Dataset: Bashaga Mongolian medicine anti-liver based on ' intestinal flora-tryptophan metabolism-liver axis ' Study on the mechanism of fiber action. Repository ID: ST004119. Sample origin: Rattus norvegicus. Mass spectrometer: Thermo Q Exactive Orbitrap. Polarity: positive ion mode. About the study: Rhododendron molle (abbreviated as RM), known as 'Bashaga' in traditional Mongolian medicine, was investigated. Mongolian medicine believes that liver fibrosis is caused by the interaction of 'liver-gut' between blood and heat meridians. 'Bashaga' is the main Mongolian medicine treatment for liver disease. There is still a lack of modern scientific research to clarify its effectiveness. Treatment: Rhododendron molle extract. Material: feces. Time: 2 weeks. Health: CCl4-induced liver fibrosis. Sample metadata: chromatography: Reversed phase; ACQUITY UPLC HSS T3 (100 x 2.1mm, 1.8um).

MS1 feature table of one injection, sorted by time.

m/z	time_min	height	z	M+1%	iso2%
201.164	8.30	1.2e6	-	-	-
133.101	8.30	1.2e6	-	-	-
515.334	8.30	1.2e6	-	-	-
191.179	8.30	1.2e6	-	-	-
337.237	8.30	1.1e6	-	-	-
215.179	8.30	1.0e6	-	-	-
163.148	8.30	1.0e6	-	-	-
487.340	8.30	9.9e5	-	-	-
147.117	8.30	9.5e5	-	-	-
247.169	8.30	9.5e5	-	-	-
515.371	8.30	9.2e5	1	30	-
173.133	8.30	9.1e5	-	-	-
159.117	8.30	9.0e5	-	-	-
119.086	8.30	9.0e5	-	-	-
121.101	8.30	8.6e5	-	-	-
204.138	8.30	8.1e5	-	-	-
109.102	8.30	8.0e5	-	-	-
261.185	8.30	7.7e5	-	-	-
383.295	8.30	7.5e5	-	-	-
377.320	8.30	7.4e5	-	-	-
323.258	8.30	7.3e5	-	-	-
397.311	8.30	7.3e5	-	-	-
145.101	8.30	7.2e5	-	-	-
275.200	8.30	6.9e5	-	-	-
395.331	8.30	6.3e5	-	-	-
185.133	8.30	6.2e5	-	-	-
679.474	8.30	5.7e5	-	-	-
165.128	8.30	5.7e5	-	-	-
259.206	8.30	5.6e5	-	-	-
495.345	8.30	5.3e5	-	-	-
200.228	8.30	5.2e5	-	-	-
329.247	8.30	5.2e5	-	-	-
450.358	8.30	5.1e5	-	-	-
553.407	8.30	5.1e5	-	-	-
229.159	8.30	5.0e5	-	-	-
247.206	8.30	4.8e5	-	-	-
258.243	8.30	4.6e5	-	-	-
151.112	8.30	4.2e5	-	-	-
123.117	8.30	4.1e5	-	-	-
485.360	8.30	4.1e5	-	-	-
